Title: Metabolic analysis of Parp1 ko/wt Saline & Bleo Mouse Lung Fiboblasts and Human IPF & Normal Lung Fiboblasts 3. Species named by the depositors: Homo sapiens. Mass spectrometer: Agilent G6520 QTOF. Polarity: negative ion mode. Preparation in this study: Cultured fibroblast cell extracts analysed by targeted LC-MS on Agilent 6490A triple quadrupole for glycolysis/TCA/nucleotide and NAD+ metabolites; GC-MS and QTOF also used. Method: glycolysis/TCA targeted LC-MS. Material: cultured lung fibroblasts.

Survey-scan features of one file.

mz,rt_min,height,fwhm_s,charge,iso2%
235.180,14.12,7.9e2,10,-,-
299.005,14.12,7.5e2,16,-,-
882.021,14.12,6.5e2,48,-,-
121.033,14.13,1.1e3,7,-,-
115.075,14.13,9.3e2,98,-,-
174.955,14.13,8.4e2,47,-,-
233.002,14.13,5.7e2,10,-,-
129.092,14.13,5.3e2,46,-,-
330.920,14.15,7.5e2,21,-,-
263.050,14.15,6.4e2,9,-,-
176.045,14.15,6.2e2,13,-,-
336.895,14.15,4.8e2,9,-,-
487.282,14.17,8.1e2,10,-,-
287.913,14.17,5.2e2,9,-,-
192.956,14.18,6.5e2,17,-,-
314.907,14.18,5.0e2,15,-,-
709.939,14.18,4.6e2,10,-,-
248.045,14.20,9.7e2,8,-,-
312.909,14.20,8.4e2,12,-,-
187.100,14.20,4.8e2,7,-,-
160.841,14.22,5.1e2,50,-,-
1007.979,14.22,4.9e2,9,-,-
159.844,14.22,4.7e2,32,-,-
130.086,14.23,9.8e2,14,-,-
173.956,14.23,6.0e2,36,-,-
121.030,14.25,7.1e2,15,-,-
250.978,14.25,5.9e2,18,-,-
136.935,14.25,5.5e2,21,-,-
968.984,14.25,4.7e2,7,-,-
209.933,14.27,6.6e2,38,-,-
152.933,14.27,4.9e2,6,-,-
274.051,14.28,9.8e2,22,-,-
312.905,14.30,9.9e2,25,-,-
981.622,14.32,5.6e2,4,-,-
339.029,14.33,6.5e2,53,-,-
235.177,14.33,6.4e2,30,-,-
162.838,14.33,5.5e2,16,-,-
693.973,14.33,5.3e2,13,-,-
1007.992,14.33,4.7e2,15,-,-
249.972,14.33,4.6e2,4,-,-
241.215,14.35,9.0e2,29,-,-
691.969,14.37,1.1e3,9,-,-
305.022,14.37,6.8e2,23,-,-
330.917,14.38,6.6e2,22,-,-
174.990,14.38,6.3e2,6,-,-
241.218,14.40,1.1e3,15,-,-
316.061,14.40,5.7e2,12,-,-
136.891,14.43,6.3e2,25,-,-
958.241,14.45,6.8e2,18,-,-
130.084,14.45,5.5e2,6,-,-
248.042,14.47,1.0e3,35,-,-
312.911,14.47,5.4e2,13,-,-
176.044,14.48,7.2e2,31,-,-
193.053,14.48,6.5e2,92,-,-
235.181,14.48,6.3e2,9,-,-
287.910,14.48,6.1e2,7,-,-
345.083,14.48,5.9e2,9,-,-
290.906,14.48,5.0e2,23,-,-
142.018,14.48,4.8e2,36,-,-
327.015,14.50,6.2e2,34,-,-
755.982,14.52,1.1e3,85,-,-
174.986,14.52,5.7e2,10,-,-
208.068,14.52,5.5e2,20,-,-
268.898,14.52,4.7e2,7,-,-
581.956,14.53,7.4e2,52,-,-
470.256,14.55,7.5e2,31,-,-
248.046,14.55,7.2e2,12,-,-
336.899,14.57,5.9e2,6,-,-
487.286,14.58,9.1e2,41,-,-
130.087,14.58,8.8e2,29,-,-
274.049,14.58,8.5e2,20,-,-
136.934,14.58,6.6e2,26,-,-
316.065,14.58,4.8e2,7,-,-
209.932,14.60,7.5e2,7,-,-
174.954,14.62,1.1e3,41,-,-
253.216,14.62,6.1e2,11,-,-
263.052,14.62,5.9e2,15,-,-
709.936,14.62,4.6e2,37,-,-
233.923,14.63,1.0e3,41,-,-
161.841,14.63,6.0e2,28,-,-
162.838,14.67,5.1e2,22,-,-
199.802,14.67,4.7e2,9,-,-
364.885,14.70,6.2e2,17,-,-
692.974,14.70,5.3e2,5,-,-
208.072,14.70,4.6e2,11,-,-
171.139,14.72,9.2e2,16,-,-
909.055,14.73,5.8e2,46,-,-
249.974,14.73,4.6e2,5,-,-
269.243,14.73,4.6e2,11,-,-
999.015,14.75,5.3e2,22,-,-
312.909,14.75,5.0e2,8,-,-
211.930,14.75,4.7e2,6,-,-
562.031,14.80,5.6e2,5,-,-
192.957,14.80,5.5e2,14,-,-
241.215,14.81,8.8e2,7,-,-
578.026,14.83,8.8e2,19,-,-
577.031,14.83,6.0e2,14,-,-
345.085,14.83,5.6e2,12,-,-
489.276,14.83,5.5e2,10,-,-
698.075,14.85,1.0e3,16,-,-
233.926,14.85,7.4e2,10,-,-
136.937,14.85,5.4e2,32,-,-
299.004,14.86,8.8e2,43,-,-
562.037,14.86,7.1e2,9,-,-
269.250,14.86,5.0e2,12,-,-
250.976,14.86,4.7e2,8,-,-
982.400,14.88,6.1e2,16,-,-
1005.970,14.91,8.9e2,39,1,-
281.251,14.91,7.7e2,6,-,-
136.934,14.91,7.2e2,38,-,-
223.018,14.91,7.1e2,13,-,-
700.074,14.91,4.8e2,8,-,-
173.957,14.93,5.1e2,19,-,-
121.030,14.95,8.5e2,35,-,-
171.102,14.96,5.9e2,29,-,-
882.031,14.96,5.0e2,14,-,-
253.215,14.98,5.3e2,10,-,-
1032.006,15.00,5.2e2,34,-,-
489.282,15.03,6.9e2,17,-,-
248.042,15.03,6.1e2,15,-,-
728.998,15.05,4.6e2,15,-,-
248.045,15.06,7.7e2,13,-,-
136.891,15.06,4.8e2,32,-,-
757.980,15.06,4.7e2,36,-,-
195.809,15.08,5.6e2,31,-,-
211.929,15.11,5.0e2,8,-,-
292.890,15.13,8.1e2,27,-,-
345.087,15.13,6.1e2,43,-,-
366.886,15.13,5.0e2,15,-,-
241.215,15.15,8.9e2,25,-,-
1080.002,15.15,7.7e2,22,-,-
982.303,15.15,7.5e2,7,-,-
116.070,15.15,5.3e2,14,-,-
195.028,15.15,4.7e2,9,-,-
268.899,15.15,4.7e2,39,-,-
983.992,15.16,9.3e2,13,-,-
116.969,15.18,9.3e2,24,-,-
287.912,15.18,7.8e2,23,-,-
1007.998,15.18,5.5e2,14,-,-
209.933,15.20,1.0e3,61,-,-
173.955,15.20,5.2e2,16,-,-
423.090,15.21,5.5e2,28,-,-
489.271,15.21,5.0e2,15,-,-
171.137,15.23,9.7e2,58,-,-
174.988,15.23,7.2e2,15,-,-
248.044,15.23,6.3e2,28,-,-
235.180,15.23,5.9e2,33,-,-
292.893,15.25,7.9e2,6,-,-
285.097,15.25,7.5e2,14,-,-
160.840,15.25,6.0e2,26,-,-
208.069,15.25,5.7e2,16,-,-
162.837,15.25,4.6e2,11,-,-
310.900,15.26,9.2e2,35,-,-
274.051,15.26,7.4e2,38,-,-
250.981,15.26,5.4e2,6,-,-
142.020,15.26,4.9e2,12,-,-
289.908,15.28,5.5e2,15,-,-
214.915,15.28,5.4e2,21,-,-
143.107,15.30,9.9e2,115,-,-
487.279,15.31,9.2e2,7,-,-
983.279,15.31,5.3e2,11,-,-
253.215,15.33,6.9e2,17,-,-
192.958,15.33,5.7e2,29,-,-
635.354,15.34,5.2e2,19,-,-
196.902,15.34,4.6e2,26,-,-
311.903,15.36,4.6e2,21,-,-
487.285,15.38,9.9e2,20,-,-
121.030,15.38,7.2e2,15,-,-
171.101,15.38,5.1e2,19,-,-
332.914,15.38,4.6e2,18,-,-
856.980,15.39,8.3e2,55,-,-
366.882,15.39,6.2e2,15,-,-
299.003,15.41,6.9e2,6,-,-
1176.243,15.41,6.5e2,10,-,-
257.818,15.41,5.8e2,15,-,-
470.248,15.41,5.3e2,14,-,-
174.954,15.43,1.0e3,79,-,-
161.839,15.43,5.1e2,6,-,-
999.017,15.43,4.7e2,6,-,-
176.043,15.44,8.4e2,35,-,-
709.939,15.44,5.8e2,39,-,-
470.255,15.44,5.3e2,21,-,-
287.913,15.46,9.0e2,8,-,-
197.808,15.46,7.3e2,73,-,-
728.992,15.46,5.2e2,50,-,-
330.917,15.49,7.3e2,12,-,-
909.058,15.49,5.9e2,37,-,-
212.931,15.49,5.0e2,16,-,-
227.200,15.53,8.6e2,60,-,-
285.099,15.53,8.5e2,13,-,-
339.033,15.53,6.6e2,8,-,-
289.905,15.53,5.5e2,27,-,-
882.020,15.54,6.6e2,69,-,-
195.031,15.54,5.4e2,8,-,-
199.168,15.58,5.6e2,64,-,-
489.276,15.58,5.3e2,23,-,-
989.012,15.58,5.3e2,15,-,-
161.843,15.58,5.2e2,9,-,-
1005.969,15.59,8.4e2,60,-,-
250.977,15.59,6.2e2,44,-,-
